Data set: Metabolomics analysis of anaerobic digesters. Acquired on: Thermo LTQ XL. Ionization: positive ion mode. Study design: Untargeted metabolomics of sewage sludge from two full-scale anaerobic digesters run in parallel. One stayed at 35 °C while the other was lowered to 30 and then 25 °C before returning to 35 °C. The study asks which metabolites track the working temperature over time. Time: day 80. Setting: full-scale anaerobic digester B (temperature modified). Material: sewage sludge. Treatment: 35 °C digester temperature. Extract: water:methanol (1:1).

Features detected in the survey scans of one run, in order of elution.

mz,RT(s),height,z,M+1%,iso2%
124.087,11,1.0e4,-,-,-
59.060,11,2.6e5,-,-,-
325.072,11,9.2e3,-,-,-
60.044,13,4.1e5,-,-,-
89.079,13,8.2e3,-,-,-
64.015,18,3.6e5,-,-,-
88.075,19,3.8e5,-,-,-
60.044,19,3.5e5,-,-,-
59.060,19,2.4e5,-,-,-
164.110,19,1.6e5,-,-,-
133.027,19,1.1e4,-,-,-
144.982,20,5.4e4,-,-,-
59.060,21,2.7e5,-,-,-
277.960,22,3.6e4,-,-,-
268.096,22,9.8e3,-,-,-
281.862,22,8.7e3,-,-,-
440.902,22,8.6e3,-,-,-
279.956,22,7.9e3,-,-,-
260.933,23,1.2e5,-,-,-
262.929,23,1.7e4,-,-,-
336.310,23,8.2e3,-,-,-
358.240,24,7.7e4,1,15,-
123.091,24,1.4e4,-,-,-
365.154,24,8.6e3,-,-,-
344.225,25,3.3e5,1,11,3
268.103,25,1.9e5,1,7,3
316.194,25,7.0e4,1,18,-
351.139,25,1.2e4,-,-,-
60.044,30,3.5e5,-,-,-
74.096,30,4.7e4,-,-,-
64.015,31,3.8e5,-,-,-
324.256,31,1.2e4,-,-,-
269.102,31,1.1e4,-,-,-
427.377,32,4.9e4,1,28,-
310.240,33,1.2e4,-,-,-
512.414,33,1.2e4,-,-,-
536.437,33,1.2e4,-,-,-
270.279,34,6.4e4,-,-,-
279.159,34,1.6e4,-,-,-
296.225,34,1.3e4,-,-,-
294.207,34,1.1e4,-,-,-
264.159,35,3.7e5,1,10,-
270.242,35,1.9e4,-,-,-
308.185,35,1.5e4,-,-,-
254.154,35,1.5e4,-,-,-
152.959,35,1.4e4,-,-,-
361.331,35,9.1e3,-,-,-
277.128,35,7.9e3,-,-,-
273.185,35,7.7e3,-,-,-
333.300,36,9.2e4,1,23,-
372.274,36,6.5e4,1,27,-
391.341,36,2.5e4,1,24,-
275.185,36,2.4e4,-,-,-
347.315,36,1.6e4,-,-,-
267.171,36,1.5e4,-,-,-
394.206,36,1.0e4,-,-,-
275.257,36,9.4e3,-,-,-
399.250,36,8.3e3,-,-,-
64.015,37,3.1e5,-,-,-
59.060,37,2.2e5,1,3,-
350.326,37,5.7e4,1,23,-
308.170,37,4.0e4,1,15,-
291.143,37,2.8e4,-,-,-
133.027,37,2.3e4,-,-,-
245.988,37,2.1e4,-,-,-
83.060,37,2.1e4,-,-,-
364.342,37,1.7e4,-,-,-
422.384,37,1.4e4,-,-,-
268.097,37,1.1e4,-,-,-
408.931,37,1.1e4,-,-,-
405.357,37,9.5e3,-,-,-
377.180,37,9.3e3,-,-,-
336.310,38,3.4e4,-,-,-
228.961,38,3.1e4,-,-,-
151.096,38,2.6e4,-,-,-
408.368,38,2.5e4,1,28,-
319.284,38,2.3e4,1,24,-
466.409,38,2.0e4,-,-,-
480.425,38,1.8e4,1,49,-
377.326,38,1.4e4,-,-,-
227.127,38,9.9e3,-,-,-
292.905,38,8.2e3,-,-,-
432.237,39,2.0e5,1,17,3
415.211,39,1.5e5,1,23,-
286.237,39,3.6e4,1,17,-
473.263,39,1.8e4,-,-,-
538.467,39,1.5e4,-,-,-
249.206,39,1.4e4,-,-,-
502.278,39,1.3e4,-,-,-
264.180,39,1.2e4,-,-,-
453.166,39,7.9e3,-,-,-
357.311,40,6.3e4,1,19,-
445.233,40,4.3e4,1,21,-
425.136,40,3.0e4,-,-,-
228.232,40,2.6e4,-,-,-
293.196,40,2.2e4,-,-,-
215.083,40,1.9e4,-,-,-
276.180,40,1.6e4,-,-,-
291.216,40,1.5e4,-,-,-
233.174,40,1.3e4,-,-,-
596.508,40,1.3e4,-,-,-
279.180,40,1.1e4,-,-,-
216.159,40,1.1e4,-,-,-
209.153,40,1.1e4,-,-,-
582.492,40,8.6e3,-,-,-
297.225,40,7.6e3,-,-,-
60.044,41,3.1e5,-,-,-
394.352,41,2.5e4,1,22,-
368.264,41,2.2e4,-,-,-
235.154,41,2.1e4,-,-,-
351.249,41,1.7e4,-,-,-
474.247,41,1.6e4,-,-,-
524.450,41,1.5e4,-,-,-
380.337,42,2.9e4,1,17,-
81.988,42,2.4e4,-,-,-
363.310,42,2.0e4,-,-,-
570.545,42,1.3e4,-,-,-
322.222,42,1.2e4,-,-,-
366.285,42,1.2e4,-,-,-
279.216,42,1.1e4,-,-,-
654.551,42,9.1e3,-,-,-
268.227,42,8.7e3,-,-,-
640.536,42,7.9e3,-,-,-
228.195,43,5.3e4,-,-,-
424.326,43,1.8e4,-,-,-
452.393,43,1.8e4,-,-,-
484.346,43,1.4e4,-,-,-
149.022,43,1.4e4,-,-,-
218.153,43,1.2e4,-,-,-
409.290,43,1.1e4,-,-,-
380.264,43,9.7e3,-,-,-
253.162,43,9.6e3,-,-,-
225.148,43,8.9e3,-,-,-
278.117,43,8.7e3,-,-,-
64.015,44,3.0e5,-,-,-
243.170,44,1.6e5,1,8,-
221.174,44,4.1e4,-,-,-
214.180,44,1.9e4,-,-,-
81.044,44,1.0e4,-,-,-
438.306,44,9.5e3,-,-,-
207.159,44,3.4e5,1,4,-
244.227,44,1.1e5,1,11,-
224.185,44,5.0e4,-,-,-
482.368,44,1.7e4,-,-,-
229.141,44,1.3e4,-,-,-
245.115,44,1.1e4,-,-,-
269.193,44,9.9e3,-,-,-
317.247,44,8.3e3,-,-,-
231.159,45,7.8e4,1,9,-
249.169,45,5.1e4,-,-,-
191.127,45,4.0e4,-,-,-
208.154,45,3.4e4,-,-,-
438.379,45,3.1e4,1,25,-
142.016,45,2.5e4,-,-,-
266.196,45,2.3e4,-,-,-
271.151,45,2.1e4,-,-,-
227.164,45,1.3e4,-,-,-
510.435,45,1.0e4,-,-,-
144.982,46,1.8e5,-,-,-
324.238,46,9.8e4,1,13,-
159.043,46,3.9e4,-,-,-
115.075,46,3.8e4,-,-,-
424.363,46,3.6e4,1,23,-
656.495,46,2.1e4,1,34,-
329.193,46,1.8e4,-,-,-
714.537,46,1.5e4,-,-,-
345.167,46,1.0e4,-,-,-
295.120,46,9.7e3,-,-,-
186.149,46,7.7e3,-,-,-
382.280,47,1.1e5,1,12,-
440.321,47,7.0e4,1,18,-
286.237,47,6.0e4,-,-,-
502.373,47,5.8e4,1,29,-
498.363,47,5.7e4,1,27,-
146.980,47,5.3e4,-,-,-
540.410,47,4.1e4,-,-,-
284.258,47,3.1e4,-,-,-
598.451,47,2.6e4,1,47,-
367.269,48,1.6e5,-,-,-
273.167,48,7.6e4,-,-,-
526.430,48,5.2e4,-,-,-
482.404,48,4.9e4,-,-,-
546.398,48,3.6e4,-,-,-
468.389,48,3.5e4,-,-,-
117.091,48,1.9e4,-,-,-
193.143,49,1.8e5,-,-,-
331.209,49,8.4e4,-,-,-
287.116,49,7.0e4,-,-,-
732.548,49,6.0e4,-,-,-
324.070,49,5.1e4,-,-,-
295.211,49,4.9e4,-,-,-
389.251,49,4.4e4,-,-,-
556.441,49,3.9e4,-,-,-
512.415,49,3.6e4,-,-,-
730.532,49,2.5e4,1,68,-
198.148,49,2.1e4,-,-,-
658.476,49,1.6e4,-,-,-
308.096,49,1.5e4,-,-,-
426.306,49,1.5e4,-,-,-
456.316,49,1.2e4,-,-,-
59.060,50,3.9e5,-,-,-
672.490,50,4.5e4,2,52,-
284.222,50,4.5e4,-,-,-
364.305,50,4.5e4,-,-,-
400.290,50,3.9e4,-,-,-
408.331,50,3.5e4,-,-,-
268.097,50,3.2e4,-,-,-
289.162,50,3.1e4,-,-,-
631.447,50,2.9e4,-,-,-
356.264,50,2.6e4,-,-,-
703.507,50,2.2e4,-,-,-
328.197,50,1.5e4,-,-,-
300.289,51,1.6e5,-,-,-
527.383,51,8.4e4,-,-,-
585.425,51,7.7e4,2,64,-
556.404,51,7.3e4,1,43,-
614.446,51,6.0e4,2,82,-
643.467,51,5.5e4,2,97,-
114.091,51,3.8e4,-,-,-
244.190,51,3.8e4,-,-,-
256.263,51,2.7e4,-,-,-
515.366,51,2.5e4,-,-,-
600.431,51,1.8e4,-,-,-
342.248,51,1.8e4,-,-,-
223.154,51,1.7e4,-,-,-
551.393,51,1.2e4,-,-,-
66.148,51,1.1e4,-,-,-
532.368,51,1.0e4,-,-,-
60.044,52,3.8e5,-,-,-
406.202,52,2.3e5,1,23,-
302.268,52,4.4e4,-,-,-
304.299,52,4.4e4,-,-,-
399.358,52,2.5e4,-,-,-
118.086,52,1.8e4,-,-,-
572.399,52,1.4e4,-,-,-
746.525,52,9.4e3,-,-,-
358.368,53,3.0e4,-,-,-
262.237,53,1.9e4,-,-,-
430.301,53,1.1e4,-,-,-
330.336,53,3.3e4,-,-,-
328.321,53,2.2e4,-,-,-
246.206,53,1.5e4,-,-,-
334.295,54,8.8e4,1,19,-
302.305,54,4.6e4,1,27,-
286.118,54,1.6e4,-,-,-
118.086,54,1.5e4,-,-,-
328.232,54,1.5e4,-,-,-
316.212,54,1.1e4,-,-,-
123.091,55,1.1e5,-,-,-
101.071,55,3.4e4,-,-,-
372.347,55,2.1e4,1,37,-
168.960,55,8.6e3,-,-,-
344.228,55,8.1e3,-,-,-
124.086,56,2.2e4,-,-,-
227.175,57,3.9e4,-,-,-
370.331,58,1.3e4,-,-,-
231.251,58,1.1e4,-,-,-
244.263,59,1.4e4,-,-,-
79.029,59,7.8e3,-,-,-
318.300,60,1.1e5,1,19,-
387.235,60,8.1e3,-,-,-
230.247,61,7.8e4,-,-,-
74.096,62,4.8e4,-,-,-
274.267,62,3.4e4,-,-,-
274.287,62,1.0e4,-,-,-
131.081,62,8.2e3,-,-,-
207.158,63,2.0e4,-,-,-
329.193,63,9.8e3,-,-,-
707.075,63,2.3e4,-,-,-
271.151,63,9.1e3,-,-,-
141.066,63,8.6e3,-,-,-
83.060,64,5.6e4,-,-,-
660.048,64,8.2e3,-,-,-
114.091,66,1.8e4,-,-,-
88.063,66,1.4e4,-,-,-
177.043,67,1.3e5,-,-,-
237.169,67,9.3e3,-,-,-
711.069,68,1.7e5,-,-,-
283.049,68,4.0e4,-,-,-
232.043,68,2.3e4,-,-,-
230.046,68,1.8e4,-,-,-
133.085,68,1.4e4,-,-,-
199.180,68,9.8e3,-,-,-
578.435,68,7.8e3,-,-,-
173.078,69,1.3e4,-,-,-
122.096,69,1.1e4,-,-,-
89.059,70,1.6e4,-,-,-
127.050,71,8.9e3,-,-,-
287.030,71,8.5e3,-,-,-
179.040,72,1.4e5,-,-,-
64.015,73,1.6e5,-,-,-
151.096,73,8.2e4,-,-,-
287.116,73,1.4e4,-,-,-
165.113,73,1.1e4,-,-,-
59.060,73,3.5e5,-,-,-
607.029,73,8.5e3,-,-,-
503.376,73,8.3e3,-,-,-
498.362,73,7.9e3,-,-,-
283.035,74,8.6e3,-,-,-
59.060,75,3.5e5,-,-,-
83.060,75,4.1e4,-,-,-
274.267,75,8.2e3,-,-,-
209.138,76,1.0e4,-,-,-
397.294,76,7.7e3,-,-,-
105.090,76,7.7e3,-,-,-
438.378,78,1.7e4,-,-,-
354.284,78,7.9e3,-,-,-
195.122,79,2.5e5,-,-,-
212.149,79,6.1e4,-,-,-
267.180,79,1.1e4,-,-,-
88.075,80,6.8e4,-,-,-
89.059,81,2.0e4,-,-,-
74.096,82,4.3e4,-,-,-
716.060,82,1.3e4,-,-,-
213.152,82,8.2e3,-,-,-
215.175,83,1.5e4,-,-,-
173.078,83,8.3e3,-,-,-
713.066,84,1.9e5,-,-,-
151.096,84,1.0e5,1,6,-
709.072,84,8.8e4,1,11,-
217.104,84,4.0e4,-,-,-
287.115,84,1.6e4,-,-,-
165.113,84,1.1e4,-,-,-
459.350,84,1.1e4,-,-,-
415.324,84,8.9e3,-,-,-
287.029,84,7.8e3,-,-,-
717.061,85,9.0e4,-,-,-
168.122,85,4.2e4,-,-,-
452.393,86,9.6e3,-,-,-
306.263,87,2.0e4,-,-,-
166.107,88,1.4e4,-,-,-
302.305,88,8.0e3,-,-,-
60.044,89,2.1e5,-,-,-
210.133,89,5.2e4,-,-,-
324.069,89,1.0e4,-,-,-
424.362,91,9.8e3,-,-,-
79.989,92,2.2e5,-,-,-
64.015,92,1.8e5,-,-,-
196.126,92,1.9e4,-,-,-
276.281,92,1.0e4,-,-,-
175.096,93,1.1e5,1,11,-
83.060,93,5.0e4,-,-,-
133.085,93,2.6e4,-,-,-
215.088,93,1.3e4,-,-,-
712.066,93,1.2e4,-,-,-
59.060,93,2.7e5,-,-,-
453.344,93,7.8e3,-,-,-
372.222,94,8.1e3,-,-,-
89.059,96,3.1e4,-,-,-
101.070,96,1.1e4,-,-,-
60.044,97,2.3e5,-,-,-
159.043,98,3.1e4,-,-,-
424.362,99,9.9e3,-,-,-
305.157,99,8.1e3,-,-,-
81.044,99,7.9e3,-,-,-
114.091,100,1.0e4,-,-,-
246.205,100,9.2e3,-,-,-
732.000,100,7.6e3,-,-,-
234.040,101,1.2e4,-,-,-
496.419,101,7.9e3,-,-,-
243.170,102,1.2e4,-,-,-
79.989,103,3.1e5,-,-,-
142.016,103,2.0e4,-,-,-
287.116,103,1.5e4,-,-,-
735.993,103,7.5e3,-,-,-
105.042,104,7.6e3,-,-,-
64.015,105,2.1e5,-,-,-
165.113,106,1.0e4,-,-,-
377.325,107,8.1e3,-,-,-
89.059,109,1.9e4,-,-,-
88.063,109,1.3e4,-,-,-
285.032,109,1.1e4,-,-,-
424.363,109,9.3e3,-,-,-
64.015,110,2.2e5,-,-,-
64.015,112,2.1e5,-,-,-
164.110,113,1.5e5,-,-,-
240.152,113,1.6e4,-,-,-
95.024,113,8.0e3,-,-,-
60.044,113,2.7e5,-,-,-
81.987,113,1.8e4,-,-,-
287.116,113,1.5e4,-,-,-
59.060,114,2.9e5,-,-,-
266.124,115,1.7e4,-,-,-
59.060,117,2.8e5,-,-,-
79.989,119,2.7e5,-,-,-
81.987,121,9.9e3,-,-,-
88.063,121,9.8e3,-,-,-
733.996,121,8.6e3,-,-,-
239.148,122,1.7e5,-,-,-
146.980,122,1.9e4,-,-,-
59.060,123,2.7e5,-,-,-
64.015,123,2.4e5,-,-,-
287.116,123,1.2e4,-,-,-
165.113,123,8.8e3,-,-,-
56.049,123,7.7e3,-,-,-
279.158,125,9.8e3,-,-,-
496.419,126,8.2e3,-,-,-
82.052,127,8.9e3,-,-,-
731.999,127,8.3e3,-,-,-
64.015,129,2.4e5,-,-,-
